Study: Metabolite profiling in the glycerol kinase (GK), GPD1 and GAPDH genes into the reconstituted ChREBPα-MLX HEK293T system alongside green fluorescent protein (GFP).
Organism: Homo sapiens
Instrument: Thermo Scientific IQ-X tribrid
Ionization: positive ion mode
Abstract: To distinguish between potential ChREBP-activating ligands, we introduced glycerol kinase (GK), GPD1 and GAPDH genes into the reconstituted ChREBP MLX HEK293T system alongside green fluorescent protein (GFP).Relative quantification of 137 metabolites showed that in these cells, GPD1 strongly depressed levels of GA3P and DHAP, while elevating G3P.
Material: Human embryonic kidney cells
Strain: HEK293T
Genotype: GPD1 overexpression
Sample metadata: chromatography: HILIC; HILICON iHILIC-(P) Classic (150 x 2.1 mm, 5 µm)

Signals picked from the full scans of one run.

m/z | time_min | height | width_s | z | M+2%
146.081 | 5.76 | 4.8e4 | 38 | - | -
737.992 | 5.76 | 4.8e4 | 19 | - | -
151.097 | 5.76 | 4.7e4 | 29 | - | -
730.003 | 5.76 | 4.6e4 | 11 | - | -
275.124 | 5.76 | 4.5e4 | 11 | - | -
79.007 | 5.76 | 4.4e4 | 9 | - | -
115.123 | 5.76 | 4.3e4 | 32 | - | -
389.058 | 5.76 | 3.8e4 | 26 | - | -
232.044 | 5.76 | 3.6e4 | 23 | - | -
184.073 | 5.79 | 5.7e5 | 11 | - | -
136.062 | 5.79 | 5.1e5 | 31 | 1 | 9
274.077 | 5.79 | 2.7e5 | 12 | - | -
605.065 | 5.79 | 2.3e5 | 8 | - | -
658.068 | 5.79 | 2.1e5 | 13 | - | -
662.062 | 5.79 | 1.7e5 | 8 | - | -
552.062 | 5.79 | 1.7e5 | 9 | 1 | 108
603.067 | 5.79 | 1.5e5 | 16 | - | -
273.080 | 5.79 | 6.6e4 | 9 | - | -
348.071 | 5.79 | 6.6e4 | 14 | - | -
718.024 | 5.79 | 4.8e4 | 21 | - | -
450.049 | 5.79 | 4.6e4 | 15 | - | -
79.451 | 5.79 | 4.0e4 | 11 | - | -
716.027 | 5.79 | 3.8e4 | 21 | - | -
295.006 | 5.79 | 3.8e4 | 11 | - | -
88.064 | 5.81 | 8.1e4 | 8 | - | -
105.090 | 5.81 | 6.0e4 | 15 | - | -
124.040 | 5.81 | 4.3e4 | 23 | - | -
90.091 | 5.84 | 2.5e5 | 37 | - | -
103.087 | 5.84 | 1.5e5 | 8 | - | -
129.102 | 5.84 | 1.4e5 | 9 | - | -
152.983 | 5.84 | 6.6e4 | 11 | - | -
200.176 | 5.84 | 6.5e4 | 6 | - | -
154.981 | 5.84 | 6.2e4 | 12 | - | -
100.076 | 5.84 | 6.1e4 | 41 | - | -
87.055 | 5.84 | 3.9e4 | 19 | - | -
176.092 | 5.84 | 3.9e4 | 8 | - | -
117.055 | 5.87 | 7.2e5 | 9 | 1 | -
204.135 | 5.87 | 5.9e5 | 14 | 1 | -
146.027 | 5.87 | 4.2e5 | 14 | - | -
176.038 | 5.87 | 3.9e5 | 14 | - | -
158.027 | 5.87 | 2.4e5 | 14 | - | -
74.024 | 5.87 | 2.0e5 | 11 | - | -
164.057 | 5.87 | 1.0e5 | 9 | - | -
158.081 | 5.87 | 7.1e4 | 9 | - | -
254.101 | 5.87 | 6.4e4 | 19 | - | -
81.034 | 5.87 | 6.2e4 | 6 | - | -
257.050 | 5.87 | 5.2e4 | 9 | - | -
182.068 | 5.87 | 4.9e4 | 9 | - | -
352.054 | 5.87 | 4.6e4 | 9 | - | -
100.022 | 5.87 | 4.5e4 | 12 | - | -
199.072 | 5.89 | 2.9e5 | 6 | - | -
235.093 | 5.89 | 2.7e5 | 8 | - | -
191.032 | 5.89 | 2.2e5 | 6 | - | -
106.050 | 5.89 | 1.8e5 | 8 | - | -
172.037 | 5.89 | 1.2e5 | 8 | - | -
172.133 | 5.89 | 1.1e5 | 12 | - | -
209.069 | 5.89 | 1.1e5 | 12 | - | -
294.119 | 5.89 | 8.5e4 | 8 | - | -
180.087 | 5.89 | 7.4e4 | 17 | - | -
167.070 | 5.89 | 6.4e4 | 11 | - | -
216.030 | 5.89 | 6.2e4 | 11 | - | -
165.065 | 5.89 | 5.1e4 | 11 | - | -
276.119 | 5.92 | 3.4e5 | 8 | - | -
272.090 | 5.92 | 1.5e5 | 8 | - | -
205.119 | 5.92 | 8.7e4 | 15 | - | -
228.113 | 5.92 | 7.5e4 | 12 | - | -
458.154 | 5.92 | 5.3e4 | 12 | - | -
156.043 | 5.92 | 4.3e4 | 6 | - | -
420.198 | 5.94 | 6.5e5 | 11 | - | -
158.045 | 5.94 | 4.8e5 | 9 | - | -
118.081 | 5.94 | 4.7e5 | 8 | - | -
218.114 | 5.94 | 4.5e5 | 9 | - | -
190.108 | 5.94 | 3.8e5 | 11 | - | -
230.104 | 5.94 | 1.7e5 | 12 | - | -
660.064 | 5.94 | 1.4e5 | 8 | - | -
257.125 | 5.94 | 1.3e5 | 9 | - | -
352.093 | 5.94 | 1.2e5 | 11 | - | -
279.102 | 5.94 | 1.1e5 | 6 | - | -
380.113 | 5.94 | 1.1e5 | 6 | - | -
301.151 | 5.94 | 1.0e5 | 11 | - | -
356.219 | 5.94 | 1.0e5 | 6 | - | -
222.109 | 5.94 | 9.3e4 | 6 | - | -
212.107 | 5.94 | 9.0e4 | 8 | - | -
318.167 | 5.94 | 8.1e4 | 8 | - | -
340.162 | 5.94 | 6.7e4 | 6 | - | -
315.167 | 5.94 | 6.6e4 | 6 | - | -
262.051 | 5.94 | 6.5e4 | 6 | - | -
226.108 | 5.94 | 6.1e4 | 8 | - | -
256.118 | 5.94 | 5.7e4 | 6 | - | -
287.135 | 5.94 | 5.1e4 | 6 | - | -
215.043 | 5.94 | 5.0e4 | 6 | - | -
452.188 | 5.94 | 4.3e4 | 6 | - | -
556.055 | 5.94 | 4.1e4 | 17 | - | -
102.066 | 5.94 | 4.0e4 | 9 | - | -
357.178 | 5.94 | 3.7e4 | 11 | - | -
269.108 | 5.94 | 3.6e4 | 15 | - | -
177.087 | 5.97 | 2.0e5 | 9 | - | -
84.081 | 5.97 | 1.8e5 | 8 | - | -
162.113 | 5.97 | 8.1e4 | 8 | - | -
96.081 | 5.97 | 6.2e4 | 8 | - | -
